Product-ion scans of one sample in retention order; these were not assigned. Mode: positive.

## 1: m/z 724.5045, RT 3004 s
strong (>30%): 512.263 567.321 568.325 623.383 624.388 680.450
medium (5-30%): 495.264 496.267 511.259 551.328 552.331 608.396 679.447
weak (<5%): 606.377

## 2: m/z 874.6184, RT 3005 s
strong (>30%): 195.065 196.233
medium (5-30%): 689.887 762.988 816.884 856.874
weak (<5%): 522.865 761.875 839.169 840.889 842.821 857.874

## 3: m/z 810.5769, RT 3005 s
strong (>30%): 625.705 669.771
medium (5-30%): 184.066 505.602 650.638 651.625 652.689 668.682 792.817 793.839
weak (<5%): 623.722 695.783

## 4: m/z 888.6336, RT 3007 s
strong (>30%): 195.171 211.262 857.847 871.137 871.934
medium (5-30%): 262.220 501.674 519.609 575.707 583.707 629.812 677.645 703.911 705.042 719.856 830.963 831.939 868.828

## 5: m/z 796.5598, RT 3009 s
strong (>30%): 184.121 647.580 655.732 695.727 696.788 697.759 737.797 778.860
medium (5-30%): 648.758 649.770 654.812 679.804 680.744 684.805 736.913 738.734 751.688 764.957

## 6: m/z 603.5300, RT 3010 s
strong (>30%): 313.385 314.370 315.372
medium (5-30%): 272.308 547.433 585.695 586.694
weak (<5%): 342.415

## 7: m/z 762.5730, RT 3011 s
strong (>30%): 184.179 577.734 704.776 744.804
medium (5-30%): 185.082 523.702 575.826 576.794 603.837 606.953 621.790 650.797 657.465 675.719 703.054 726.979 727.949 745.851

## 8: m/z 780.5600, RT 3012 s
strong (>30%): 184.137
medium (5-30%): 184.984 679.764 680.831 681.773 720.713 721.803 762.832

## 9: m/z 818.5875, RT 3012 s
strong (>30%): 800.784
medium (5-30%): 184.157 476.654 601.554 633.732 635.609 643.748 659.757 677.758 701.828 706.518 730.869 742.902 759.435 760.826 784.901 801.866
weak (<5%): 732.913

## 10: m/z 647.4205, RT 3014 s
strong (>30%): 535.296 591.359 647.421
medium (5-30%): 479.233

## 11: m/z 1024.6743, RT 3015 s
strong (>30%): 520.675 1006.935
medium (5-30%): 538.789 682.821 700.693 844.859 862.761
weak (<5%): 650.698 866.961

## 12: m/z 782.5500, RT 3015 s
strong (>30%): 184.146 695.631
medium (5-30%): 185.135 186.109 641.843 647.720 723.722 763.889 764.833 765.806
weak (<5%): 722.871

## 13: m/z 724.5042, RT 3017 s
strong (>30%): 511.260 567.322 623.384
medium (5-30%): 495.264 551.328 679.446
weak (<5%): 607.389

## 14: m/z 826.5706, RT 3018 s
strong (>30%): 184.074 767.756 808.904
medium (5-30%): 549.801 560.559 643.770 713.316 714.898 766.857 768.884 790.862 792.891 809.882
weak (<5%): 278.262 487.517 783.159 807.869

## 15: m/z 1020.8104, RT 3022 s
strong (>30%): 326.377 591.359 647.421
medium (5-30%): 509.244 535.296
weak (<5%): 479.234

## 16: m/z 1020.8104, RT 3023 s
strong (>30%): 647.610 695.597
medium (5-30%): 591.529 621.585
weak (<5%): 565.504 648.433

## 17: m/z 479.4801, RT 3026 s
strong (>30%): 151.184 193.232 423.425 479.475
medium (5-30%): 111.138 123.116 137.178 139.170 153.180 165.179 179.215 235.291 275.314 421.509 422.721 424.355 437.484 462.566

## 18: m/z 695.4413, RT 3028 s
strong (>30%): 535.296 591.359 647.421
medium (5-30%): 184.073 363.172 453.179 479.234 509.244

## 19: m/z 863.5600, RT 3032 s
strong (>30%): 845.880
medium (5-30%): 520.759 521.684 577.842 603.734 731.896 732.765 845.190
weak (<5%): 539.719 581.441 831.939

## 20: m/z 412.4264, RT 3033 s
strong (>30%): 300.325
medium (5-30%): 282.315 338.377 370.404 382.403 383.406 394.403
weak (<5%): 384.410

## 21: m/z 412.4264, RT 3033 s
strong (>30%): 301.289 352.436 395.483
medium (5-30%): 171.121 244.310 339.408 364.651 369.963 396.468
weak (<5%): 95.131

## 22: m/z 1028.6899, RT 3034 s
strong (>30%): 1011.107
medium (5-30%): 521.775 522.708 540.235 627.888 638.646 848.954 916.070 935.158 969.064 970.408 971.140 1012.096
weak (<5%): 523.790 656.805 844.037 865.067 898.032

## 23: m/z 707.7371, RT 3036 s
strong (>30%): 184.131 356.112
medium (5-30%): 185.126 645.888 650.757 652.493 663.761 689.908 690.846 691.755
weak (<5%): 186.237 357.027 648.779

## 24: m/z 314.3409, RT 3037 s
strong (>30%): 314.341
medium (5-30%): 296.330

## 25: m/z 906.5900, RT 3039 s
strong (>30%): 601.737 646.829 889.024 889.943
medium (5-30%): 356.284 384.240 502.224 584.764 603.669 609.763 702.768 720.868 793.980 794.902 846.929 848.836 875.197 888.353

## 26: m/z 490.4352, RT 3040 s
strong (>30%): 471.801
medium (5-30%): 163.197 253.143 254.189 350.667 418.841 435.532 447.699 453.701 454.655 455.519 458.690 459.666 460.694

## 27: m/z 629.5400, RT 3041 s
strong (>30%): 339.389 340.403 341.387
medium (5-30%): 517.431 571.610 573.605 610.902 611.749
weak (<5%): 271.322

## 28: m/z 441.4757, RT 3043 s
strong (>30%): 231.245 273.308
medium (5-30%): 175.228 203.239 217.267 245.286 269.335 283.301 367.661 397.690 410.488 424.488
weak (<5%): 273.964 328.988 366.386

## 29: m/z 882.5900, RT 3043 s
strong (>30%): 577.719
medium (5-30%): 696.510 742.974 769.964 824.792 864.955
weak (<5%): 307.216 578.587 697.977 743.871 770.875 864.046

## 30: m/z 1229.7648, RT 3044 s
strong (>30%): 1001.603 1117.379 1118.347
medium (5-30%): 315.252 621.635 864.673 937.054 963.260 977.120 1026.894 1027.548 1089.434 1091.389 1100.244 1127.760 1170.274 1197.073 1212.086

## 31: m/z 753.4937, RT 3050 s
strong (>30%): 184.168 693.702 694.695
medium (5-30%): 185.115 569.639 570.658 649.758 707.752
weak (<5%): 706.787 734.779

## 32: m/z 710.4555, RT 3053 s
strong (>30%): 184.073 647.420
medium (5-30%): 120.965 164.008 185.077 186.077 233.177 348.878 355.801 394.942 470.700 538.700 547.464 555.242 569.460 617.905 656.913 683.549

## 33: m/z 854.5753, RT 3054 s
strong (>30%): 836.791
medium (5-30%): 184.210 561.582 575.678 585.740 599.587 669.835 695.710 725.896 741.852 742.790 794.792 796.735 809.765 818.994 820.896 822.767 837.802

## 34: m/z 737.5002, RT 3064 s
strong (>30%): 184.073
medium (5-30%): 185.076 549.302 605.372 639.439 647.425
weak (<5%): 661.442

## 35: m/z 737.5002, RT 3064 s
strong (>30%): 184.150 552.632 639.629 679.667 719.819
medium (5-30%): 185.158 647.586 661.843 678.640 680.667 681.725 691.710 693.448 718.872
weak (<5%): 596.738 677.844 695.630 706.099

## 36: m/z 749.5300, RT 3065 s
strong (>30%): 608.693 661.638 731.791
medium (5-30%): 184.175 564.757 577.698 607.734 650.693 662.806 673.943 689.019 691.862 693.537 730.854 732.711
weak (<5%): 714.038 717.819

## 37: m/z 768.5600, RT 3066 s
strong (>30%): 184.148 627.747 750.752
medium (5-30%): 184.800 361.421 364.404 432.437 503.703 528.531 626.556 642.472 647.716 679.831 680.999 681.707 709.670 751.686
weak (<5%): 559.769

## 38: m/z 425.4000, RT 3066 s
strong (>30%): 369.447
medium (5-30%): 339.655 406.664
weak (<5%): 123.145 368.699 370.288

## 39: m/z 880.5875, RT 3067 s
strong (>30%): 726.862 863.020 872.642
medium (5-30%): 235.282 288.309 301.193 311.340 459.667 522.640 528.440 577.726 603.838 620.681 679.832 693.052 832.042 834.958 861.153

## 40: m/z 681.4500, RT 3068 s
strong (>30%): 550.315 551.318 607.380 663.442
medium (5-30%): 494.252 495.256 496.268 497.271 553.335 606.377
weak (<5%): 549.313

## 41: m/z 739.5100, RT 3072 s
strong (>30%): 598.761 680.727 681.793 722.608
medium (5-30%): 184.153 475.459 597.829 603.913 641.789 648.697 693.812 720.890 721.874
weak (<5%): 679.850 683.766 694.793 723.485

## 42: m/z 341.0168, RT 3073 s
strong (>30%): 325.222 326.160
medium (5-30%): 327.247
weak (<5%): 228.176

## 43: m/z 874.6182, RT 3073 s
strong (>30%): 195.079 196.177 689.866 856.911
medium (5-30%): 581.749 603.755 604.760 605.745 679.662 680.674 756.818 757.760 761.928 762.742 816.883 839.988 856.152
weak (<5%): 634.590

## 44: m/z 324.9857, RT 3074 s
strong (>30%): 85.876 123.100 169.174 204.004 208.999 236.786 272.057 281.277 282.757 308.290
medium (5-30%): 126.964 195.095 252.235 279.297 310.101 311.181

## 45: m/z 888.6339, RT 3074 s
strong (>30%): 210.263 211.239 603.813
medium (5-30%): 287.217 757.863 758.883 830.603 831.965 857.692 872.109
weak (<5%): 604.945 629.842 680.718 833.572 870.987

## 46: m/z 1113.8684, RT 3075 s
strong (>30%): 730.845 746.032 1001.965 1054.068 1056.378 1096.072
medium (5-30%): 323.398 354.669 491.581 539.374 561.930 564.508 791.545 888.361 954.041 1024.154 1035.975 1068.039

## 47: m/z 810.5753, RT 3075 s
strong (>30%): 184.073 207.998
medium (5-30%): 120.966 185.076 603.532 625.519

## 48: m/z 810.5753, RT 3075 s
strong (>30%): 625.824 669.865 723.688
medium (5-30%): 184.176 208.095 346.334 603.851 622.735 650.801 651.770 652.709 668.739 679.756 712.844 736.820 764.826 792.878 793.819

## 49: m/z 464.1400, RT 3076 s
strong (>30%): 343.015 361.025 431.086
medium (5-30%): 106.908 149.045 187.808 225.055 341.007 359.029 360.029 404.064 434.089

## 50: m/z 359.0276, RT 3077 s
strong (>30%): 297.298 299.235 341.365
medium (5-30%): 170.123 191.784 266.314 275.279 291.249 313.718 314.686 338.720

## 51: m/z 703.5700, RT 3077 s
strong (>30%): 184.097
medium (5-30%): 685.778

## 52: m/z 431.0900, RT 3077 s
strong (>30%): 343.115
medium (5-30%): 341.144 342.136 343.718

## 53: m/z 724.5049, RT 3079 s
strong (>30%): 549.311 605.374 661.436
medium (5-30%): 184.073 495.264 551.327 607.388 679.447
weak (<5%): 185.076 493.249

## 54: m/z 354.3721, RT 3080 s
strong (>30%): 175.179
medium (5-30%): 141.156 267.329
weak (<5%): 308.755

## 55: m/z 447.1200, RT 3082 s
strong (>30%): 149.044 343.014 361.025
medium (5-30%): 150.043 151.041 167.056 225.045 341.007 359.027 360.028
weak (<5%): 195.079 227.040

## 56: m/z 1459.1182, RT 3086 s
strong (>30%): 703.801 756.819 939.885
medium (5-30%): 770.874

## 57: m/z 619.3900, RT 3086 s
strong (>30%): 507.265 563.327
medium (5-30%): 619.390

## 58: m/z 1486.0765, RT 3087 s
strong (>30%): 730.727 756.771
medium (5-30%): 703.817 744.767 770.770 782.864 913.828 939.822 965.854 966.899 1427.368
weak (<5%): 964.973

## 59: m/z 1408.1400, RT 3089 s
strong (>30%): 703.825 704.812 886.918 887.915
medium (5-30%): 705.805 888.891
weak (<5%): 718.829

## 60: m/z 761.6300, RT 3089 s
strong (>30%): 184.073
medium (5-30%): 114.055 166.197 185.075 267.782 270.854 342.003 429.977 628.767
weak (<5%): 103.102 154.098 166.072 341.771 558.442 619.190 748.012

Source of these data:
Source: Homo sapiens
Mass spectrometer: LTQ Orbitrap Velos
Run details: time: 12 h; treatment: mock infection; material: primary human airway epithelial cells; method: lipidomics LC-MS/MS positive mode, HSS T3 column, LTQ Orbitrap Velos
Title: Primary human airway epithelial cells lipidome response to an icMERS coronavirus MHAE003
